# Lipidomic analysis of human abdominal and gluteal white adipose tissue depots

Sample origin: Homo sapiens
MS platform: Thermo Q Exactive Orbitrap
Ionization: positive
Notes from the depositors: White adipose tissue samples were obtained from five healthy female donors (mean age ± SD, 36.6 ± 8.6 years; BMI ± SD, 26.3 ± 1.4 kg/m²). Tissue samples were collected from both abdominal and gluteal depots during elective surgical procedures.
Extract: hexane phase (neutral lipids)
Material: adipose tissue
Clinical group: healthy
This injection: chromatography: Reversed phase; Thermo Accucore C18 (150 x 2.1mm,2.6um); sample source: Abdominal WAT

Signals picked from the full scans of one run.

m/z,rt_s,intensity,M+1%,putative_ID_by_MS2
896.7714,1206,3.2e7,65,TG 54:6; C57H98O6 [M+NH4]+
563.5044,1206,2.3e6,38,C36H68O5 [M+H-H2O]+
860.7720,1209,5.9e8,60,TG 51:3; C54H98O6 [M+NH4]+
808.7409,1209,4.0e8,56,
950.8180,1209,7.1e7,66,TG 58:7; C61H104O6 [M+NH4]+
865.7266,1209,2.1e7,57,
813.6957,1209,1.5e7,58,
936.8043,1209,3.0e6,71,TG 57:7; C60H102O6 [M+NH4]+
881.6984,1209,2.4e6,64,
955.7732,1209,2.2e6,72,
778.7325,1209,1.8e6,75,
912.8026,1211,2.5e7,60,TG 55:5; C58H102O6 [M+NH4]+
976.8325,1211,3.2e6,60,TG 60:8; C63H106O6 [M+NH4]+
391.2850,1211,2.2e6,32,
829.6676,1211,2.1e6,26,
535.4736,1211,1.8e6,47,
924.8027,1214,4.6e8,65,TG 56:6; C59H102O6 [M+NH4]+
929.7573,1214,1.6e7,65,C59H102NaO6+
945.7347,1214,2.0e6,-,
782.7250,1217,7.6e7,55,TG 45:0; C48H92O6 [M+NH4]+
787.6806,1217,2.8e6,-,C48H92NaO6+
938.8156,1217,2.7e6,68,
895.7162,1219,5.8e6,51,
947.7321,1219,2.8e6,66,
874.7879,1222,2.5e9,61,
879.7416,1222,4.4e7,62,
878.7997,1222,1.9e7,-,
575.5046,1222,1.2e7,39,C37H67O4+
875.8801,1222,8.9e6,-,
875.8610,1222,5.6e6,-,
603.5361,1224,5.5e6,53,C39H71O4+
905.7560,1227,2.1e7,60,
921.7261,1227,2.0e6,-,
900.8023,1230,1.8e9,63,
853.7270,1230,1.8e7,59,C53H98O6 [M+Na]+
848.8572,1230,1.3e7,57,
848.8402,1230,7.3e6,52,
901.6847,1230,2.9e6,-,
883.7727,1230,2.5e6,-,
848.7724,1232,2.2e9,59,TG 50:2; C53H98O6 [M+NH4]+
549.4890,1232,1.2e7,46,C35H66O5 [M+H-H2O]+
831.7437,1232,2.5e6,-,C53H99O6+
869.7036,1232,2.5e6,65,
874.7176,1237,1.9e7,61,
874.6736,1237,6.7e6,-,
601.5202,1237,6.6e6,50,C39H70O5 [M+H-H2O]+
874.6487,1237,4.3e6,-,
874.7875,1240,2.6e9,60,
577.5206,1240,8.2e6,42,C37H69O4+
857.7621,1240,3.2e6,-,
822.7566,1243,1.2e9,56,TG 48:1; C51H96O6 [M+NH4]+
874.8762,1243,1.6e7,-,
874.8587,1243,1.2e7,-,
874.9019,1243,5.7e6,-,
827.7111,1245,1.2e7,61,C51H96O6 [M+Na]+
822.8381,1245,6.3e6,58,
822.6925,1245,5.0e6,58,
822.8199,1245,4.2e6,64,
822.8609,1245,2.4e6,-,
849.6905,1251,5.6e6,-,
849.7072,1251,4.3e6,-,
853.7270,1253,1.9e7,61,
551.5048,1253,7.6e6,36,
856.7760,1253,3.5e6,56,
938.8162,1253,2.2e6,53,TG 57:6; C60H104O6 [M+NH4]+
796.7408,1256,6.2e8,55,TG 46:0; C49H94O6 [M+NH4]+
952.8335,1256,2.8e7,67,TG 58:6; C61H106O6 [M+NH4]+
523.4733,1256,1.4e7,39,C33H64O5 [M+H-H2O]+
912.8009,1256,3.7e6,63,TG 55:5; C58H102O6 [M+NH4]+
801.6955,1258,1.3e7,56,C49H94NaO6+
905.7573,1258,7.6e6,-,
886.7863,1258,7.3e6,62,TG 53:4; C56H100O6 [M+NH4]+
834.7553,1261,1.1e7,53,TG 49:2; C52H96O6 [M+NH4]+
950.8181,1261,1.0e7,62,
862.7875,1264,1.1e9,60,TG 51:2; C54H100O6 [M+NH4]+
926.8181,1264,2.1e8,64,TG 56:5; C59H104O6 [M+NH4]+
914.8176,1264,5.4e7,64,TG 55:4; C58H104O6 [M+NH4]+
931.7733,1264,5.2e6,70,
563.5046,1264,4.8e6,41,C36H68O5 [M+H-H2O]+
867.7422,1266,2.4e7,66,
832.7775,1266,6.2e6,66,C53H98O5 [M+NH4]+
862.8567,1266,4.0e6,63,
978.8481,1266,3.2e6,66,TG 60:7; C63H108O6 [M+NH4]+
862.8995,1266,2.3e6,61,
883.7162,1266,2.3e6,75,C54H100KO6+
882.7931,1266,1.8e6,-,
810.7564,1269,1.3e8,56,
860.7716,1269,1.9e7,60,TG 51:3; C54H98O6 [M+NH4]+
808.7393,1269,9.5e6,58,
780.7456,1269,7.3e6,56,C49H94O5 [M+NH4]+
815.7119,1269,3.9e6,66,
794.7242,1269,1.8e6,50,
888.8026,1272,3.8e8,62,TG 53:3; C56H102O6 [M+NH4]+
924.8021,1272,1.1e7,61,TG 56:6; C59H102O6 [M+NH4]+
893.7576,1272,1.1e7,64,
846.7562,1272,3.1e6,-,TG 50:3; C53H96O6 [M+NH4]+
361.2227,1272,2.1e6,12,Tributyl citrate; C18H32O7 [M+H]+
391.2849,1272,2.0e6,-,
836.7722,1274,7.4e8,58,TG 49:1; C52H98O6 [M+NH4]+
841.7272,1274,2.4e7,53,
940.8338,1274,6.2e6,65,TG 57:5; C60H106O6 [M+NH4]+
806.7614,1274,5.8e6,61,C51H96O5 [M+NH4]+
537.4888,1274,4.0e6,40,C34H65O4+
858.7927,1274,3.5e6,57,
857.7020,1274,2.1e6,56,
975.7559,1277,2.3e6,-,
907.7730,1280,4.6e7,55,
923.7504,1280,4.0e6,71,C57H104KO6+
902.7269,1282,1.7e7,56,
902.7455,1282,1.7e7,58,
902.6994,1282,6.3e6,78,
886.8013,1282,2.7e6,-,
885.7985,1282,2.4e6,-,C57H104O6 [M+H]+
902.8194,1285,3.0e9,63,TG 54:3; C57H104O6 [M+NH4]+
603.5360,1285,1.9e7,46,C39H71O4+
928.8329,1287,1.1e8,65,TG 56:4; C59H106O6 [M+NH4]+
876.8754,1293,1.1e7,49,
877.9459,1293,1.8e6,-,
876.7149,1295,1.8e7,66,
876.8930,1295,1.7e7,65,
876.6896,1295,7.0e6,68,
877.6404,1295,2.1e6,43,
876.8039,1298,2.9e9,60,TG 52:2; C55H102O6 [M+NH4]+
877.6664,1298,2.7e6,-,
859.7766,1298,2.7e6,86,C55H102O6 [M+H]+
897.7294,1300,2.1e6,63,
911.8261,1306,2.5e6,-,
850.7884,1308,2.3e9,58,
577.5204,1308,2.4e7,39,C37H69O4+
858.7916,1308,4.6e6,57,
833.7576,1308,2.4e6,52,
855.7424,1311,2.4e7,62,
850.8737,1311,1.3e7,54,
850.6788,1311,4.5e6,-,
806.7614,1311,2.9e6,52,C51H96O5 [M+NH4]+
850.9216,1311,2.4e6,-,
871.7164,1311,2.1e6,63,
549.4891,1311,1.9e6,36,C35H66O5 [M+H-H2O]+
888.8014,1314,9.2e6,62,TG 53:3; C56H102O6 [M+NH4]+
908.7756,1314,4.2e6,-,
881.7573,1316,2.2e7,63,C55H102NaO6+
884.8065,1316,6.4e6,55,
832.7772,1319,6.5e6,45,C53H102NO5+
579.5363,1319,3.0e6,36,
575.5047,1319,2.7e6,52,C37H67O4+
824.7725,1324,1.0e9,57,
829.7272,1324,2.3e7,60,
551.5047,1324,1.9e7,37,
523.4734,1324,4.4e6,32,C33H64O5 [M+H-H2O]+
862.7867,1327,5.5e7,63,
954.8494,1327,2.7e7,60,TG 58:5; C61H108O6 [M+NH4]+
942.8487,1327,4.4e6,67,TG 57:4; C60H108O6 [M+NH4]+
914.8174,1327,4.1e6,60,TG 55:4; C58H104O6 [M+NH4]+
836.8033,1327,2.6e6,-,
890.8183,1329,6.1e8,62,TG 53:2; C56H104O6 [M+NH4]+
860.8086,1329,1.8e7,61,C55H102O5 [M+NH4]+
910.8234,1329,3.2e6,-,
591.5362,1329,2.8e6,43,C38H72O5 [M+H-H2O]+
895.7733,1332,1.7e7,65,C56H104O6 [M+Na]+
846.7932,1332,2.4e6,72,C54H104NO5+
563.5411,1332,2.3e6,38,
838.7878,1334,1.7e8,58,TG 49:0; C52H100O6 [M+NH4]+
916.8338,1334,8.7e7,64,TG 55:3; C58H106O6 [M+NH4]+
808.7775,1334,3.2e7,56,C51H98O5 [M+NH4]+
874.7868,1334,8.0e6,60,
843.7435,1334,6.0e6,55,
822.7559,1334,3.5e6,61,TG 48:1; C51H96O6 [M+NH4]+
921.7890,1334,2.9e6,62,
952.8326,1334,2.3e6,44,
813.7326,1334,2.3e6,57,
836.7710,1337,2.6e7,57,TG 49:1; C52H98O6 [M+NH4]+
391.2851,1337,2.5e6,27,
565.5208,1337,2.3e6,47,C36H69O4+
980.8635,1337,2.3e6,66,TG 60:6; C63H110O6 [M+NH4]+
864.8035,1340,5.9e8,60,TG 51:1; C54H102O6 [M+NH4]+
869.7583,1340,2.2e7,60,C54H102O6 [M+Na]+
834.7927,1340,1.8e7,60,C53H100O5 [M+NH4]+
849.7758,1340,3.2e6,-,
885.7304,1340,2.1e6,52,C54H102KO6+
930.8499,1342,8.9e8,66,
935.8040,1342,3.2e7,58,
951.7781,1342,3.2e6,59,
956.8647,1345,5.7e7,66,TG 58:4; C61H110O6 [M+NH4]+
1003.7953,1345,2.7e6,59,
961.8230,1345,2.1e6,64,
822.7928,1345,1.8e6,59,
782.7610,1348,9.5e6,58,C49H96O5 [M+NH4]+
982.8785,1348,4.6e6,55,TG 60:5; C63H112O6 [M+NH4]+
886.8247,1350,6.4e6,56,
912.8369,1350,5.2e6,61,
848.8084,1350,2.8e6,52,
631.5680,1350,2.5e6,-,C41H75O4+
925.7615,1353,4.5e6,76,C57H106KO6+
977.7790,1353,4.0e6,69,
909.7881,1355,4.9e7,64,
904.7612,1355,1.6e7,61,
904.7424,1355,1.6e7,67,
904.7155,1355,5.3e6,80,
904.6890,1355,3.5e6,69,
904.8353,1358,2.4e9,63,TG 54:2; C57H106O6 [M+NH4]+
605.5519,1358,1.3e7,43,C39H74O5 [M+H-H2O]+
904.9289,1361,1.7e7,61,
904.9088,1361,9.3e6,74,
603.5361,1361,8.3e6,38,C39H71O4+
860.8097,1363,1.4e7,69,
938.8537,1366,2.3e6,82,
887.8298,1366,2.0e6,-,
878.9595,1369,1.9e6,64,
878.8198,1371,2.1e9,61,TG 52:1; C55H104O6 [M+NH4]+
878.7305,1374,1.3e7,60,
878.7485,1374,1.2e7,48,
577.5206,1374,1.1e7,39,C37H69O4+
878.9349,1374,5.3e6,54,
883.7739,1376,4.3e7,61,C55H104O6 [M+Na]+
834.7926,1379,1.0e7,52,C53H100O5 [M+NH4]+
899.7459,1379,3.3e6,57,
951.7585,1379,2.9e6,74,
916.8328,1382,7.0e6,67,TG 55:3; C58H106O6 [M+NH4]+
912.8376,1382,3.3e6,80,
861.8144,1382,3.2e6,-,
862.8245,1384,4.3e7,62,
867.7817,1384,2.4e6,54,
852.8041,1387,8.7e8,59,
579.5364,1387,1.0e7,39,
918.8498,1390,1.3e8,61,TG 55:2; C58H108O6 [M+NH4]+
857.7587,1390,3.4e7,57,
890.8172,1390,2.6e7,64,TG 53:2; C56H104O6 [M+NH4]+
551.5050,1390,7.2e6,36,
852.8893,1390,5.1e6,62,
852.7367,1390,3.9e6,68,
925.7439,1390,2.9e6,64,
873.7320,1390,2.6e6,56,
888.8392,1392,1.4e7,60,C57H110NO5+
923.8056,1392,5.2e6,65,
808.7778,1392,3.5e6,56,
944.8651,1395,1.1e7,61,TG 57:3; C60H110O6 [M+NH4]+
958.8815,1398,1.2e8,68,TG 58:3; C61H112O6 [M+NH4]+
866.8190,1398,9.0e7,60,
836.8093,1398,7.1e7,56,C53H102O5 [M+NH4]+
963.8361,1398,6.4e6,68,C61H112NaO6+
841.7643,1398,5.8e6,65,
871.7743,1398,5.5e6,68,
563.5412,1398,4.2e6,39,
537.5254,1398,3.6e6,39,
819.7825,1398,2.5e6,60,
984.8969,1400,2.6e7,70,TG 60:4; C63H114O6 [M+NH4]+
892.8348,1403,2.9e8,63,TG 53:1; C56H106O6 [M+NH4]+
864.8021,1403,2.9e7,59,TG 51:1; C54H102O6 [M+NH4]+
897.7895,1403,2.1e7,61,C56H106O6 [M+Na]+
913.7641,1403,2.0e6,71,C56H106KO6+
869.7585,1403,1.8e6,-,
850.8250,1408,3.4e6,57,
940.8701,1408,2.7e6,67,
810.7930,1411,2.4e7,54,
874.7880,1411,6.3e6,-,
815.7492,1411,2.8e6,63,
932.7901,1413,3.1e6,85,
876.8402,1413,2.1e6,67,
932.8667,1416,6.5e8,65,TG 56:2; C59H110O6 [M+NH4]+
937.8202,1416,4.5e7,65,
953.7946,1416,5.1e6,58,
1005.8098,1416,3.3e6,67,
869.8300,1418,2.7e6,-,
633.5834,1418,1.8e6,56,C41H77O4+
888.8407,1421,1.4e7,63,
914.8564,1421,2.5e6,60,C59H112NO5+
603.5360,1421,1.9e6,46,C39H71O4+
972.8959,1424,1.0e7,70,TG 59:3; C62H114O6 [M+NH4]+
916.8717,1424,4.3e6,61,
942.8860,1424,2.1e6,80,
907.9283,1429,2.9e6,27,
906.8514,1432,1.2e9,63,TG 54:1; C57H108O6 [M+NH4]+
911.8047,1432,5.6e7,62,
605.5519,1432,8.8e6,42,C39H74O5 [M+H-H2O]+
979.7923,1432,5.3e6,64,
927.7782,1432,4.6e6,68,C57H108KO6+
607.5675,1432,3.2e6,42,
906.9262,1434,3.0e6,-,
862.8248,1437,8.3e6,60,
895.8111,1442,4.0e6,68,
890.8557,1445,3.5e7,63,
946.8808,1445,2.6e7,66,TG 57:2; C60H112O6 [M+NH4]+
591.5725,1445,2.5e6,-,
951.8361,1445,2.3e6,62,
880.8356,1448,4.8e8,62,TG 52:0; C55H106O6 [M+NH4]+
953.7777,1448,2.7e6,64,
986.9129,1450,4.3e7,69,TG 60:3; C63H116O6 [M+NH4]+
885.7899,1450,3.8e7,64,C55H106NaO6+
918.8479,1450,5.4e6,68,TG 55:2; C58H108O6 [M+NH4]+
579.5362,1450,4.8e6,40,
1012.9282,1450,3.9e6,65,TG 62:4; C65H118O6 [M+NH4]+
901.7635,1450,3.5e6,55,
836.8089,1453,2.2e6,50,
894.8496,1456,3.0e7,61,TG 53:0; C56H108O6 [M+NH4]+
920.8657,1458,6.8e7,64,TG 55:1; C58H110O6 [M+NH4]+
864.8409,1458,4.6e7,63,
869.7959,1458,9.6e6,65,
942.8864,1458,2.3e6,68,C61H116NO5+
565.5564,1458,2.2e6,36,
925.8207,1461,9.0e6,65,C58H110NaO6+
892.8334,1464,1.2e7,62,TG 53:1; C56H106O6 [M+NH4]+
897.7886,1464,2.0e6,84,
981.8253,1469,2.8e6,66,
960.8971,1472,1.3e8,67,TG 58:2; C61H114O6 [M+NH4]+
965.8518,1472,2.3e7,66,
838.8241,1474,1.5e7,58,C53H108NO5+
991.8675,1474,5.6e6,75,C63H116NaO6+
944.9025,1474,5.2e6,66,
843.7794,1474,4.7e6,59,
1000.9275,1474,4.0e6,75,TG 61:3; C64H118O6 [M+NH4]+
899.8059,1477,4.0e6,-,C56H108NaO6+
900.8059,1477,3.9e6,46,
970.9172,1477,2.2e6,67,
934.8831,1488,2.3e8,64,
939.8366,1488,3.8e7,65,
955.8100,1488,4.5e6,63,
890.8563,1493,2.1e6,63,C57H112NO5+
974.9129,1496,1.5e7,69,TG 59:2; C62H116O6 [M+NH4]+
918.8881,1496,6.1e6,62,
1014.9446,1498,6.6e6,73,TG 62:3; C65H120O6 [M+NH4]+
979.8686,1498,4.0e6,66,
923.8425,1498,2.6e6,62,
1019.8997,1498,1.8e6,73,
908.8669,1507,1.1e8,63,TG 54:0; C57H110O6 [M+NH4]+
913.8215,1507,2.8e7,62,C57H110NaO6+
929.7956,1507,3.5e6,62,C57H110KO6+
922.8813,1509,3.2e6,64,TG 55:0; C58H112O6 [M+NH4]+
948.8974,1512,1.3e7,66,TG 57:1; C60H114O6 [M+NH4]+
892.8721,1512,5.9e6,63,
953.8526,1512,3.6e6,68,
897.8271,1515,3.0e6,62,
988.9286,1523,4.5e7,71,TG 60:2; C63H118O6 [M+NH4]+
993.8834,1523,1.4e7,71,C63H118O6 [M+Na]+
1009.8572,1523,1.9e6,69,
972.9339,1526,2.7e6,63,
866.8556,1531,1.9e6,63,
962.9135,1536,4.3e7,68,TG 58:1; C61H116O6 [M+NH4]+
967.8685,1536,1.5e7,68,C61H116NaO6+
983.8424,1536,2.0e6,66,
946.9194,1539,2.6e6,71,
1002.9454,1547,4.2e6,70,TG 61:2; C64H120O6 [M+NH4]+
976.9295,1561,4.0e6,71,TG 59:1; C62H118O6 [M+NH4]+
936.8983,1564,7.0e6,65,
941.8539,1564,2.8e6,69,
1016.9612,1569,7.2e6,72,TG 62:2; C65H122O6 [M+NH4]+
1021.9163,1572,3.2e6,68,C65H122NaO6+
990.9454,1586,1.1e7,70,TG 60:1; C63H120O6 [M+NH4]+
995.9005,1586,4.8e6,70,C63H120NaO6+
964.9297,1602,2.0e6,64,TG 58:0; C61H118O6 [M+NH4]+
1018.9767,1624,3.3e6,72,TG 62:1; C65H124O6 [M+NH4]+
391.2853,1626,8.7e6,27,
881.7594,1626,2.1e6,-,C55H102O6 [M+Na]+
413.2674,1939,8.3e6,27,
335.1261,1952,1.8e6,22,
301.1418,1955,2.2e6,18,
420.8861,1955,1.8e6,-,
430.9148,1957,2.2e7,7,
362.9270,1957,1.6e7,5,
498.9024,1957,1.6e7,8,
566.8900,1957,1.2e7,10,
634.8775,1957,1.0e7,11,
702.8650,1957,8.9e6,12,
770.8525,1957,7.5e6,13,
838.8399,1957,5.7e6,16,
906.8270,1957,4.4e6,13,
294.9395,1957,3.0e6,-,
974.8152,1957,3.0e6,16,
1042.8028,1957,2.2e6,-,
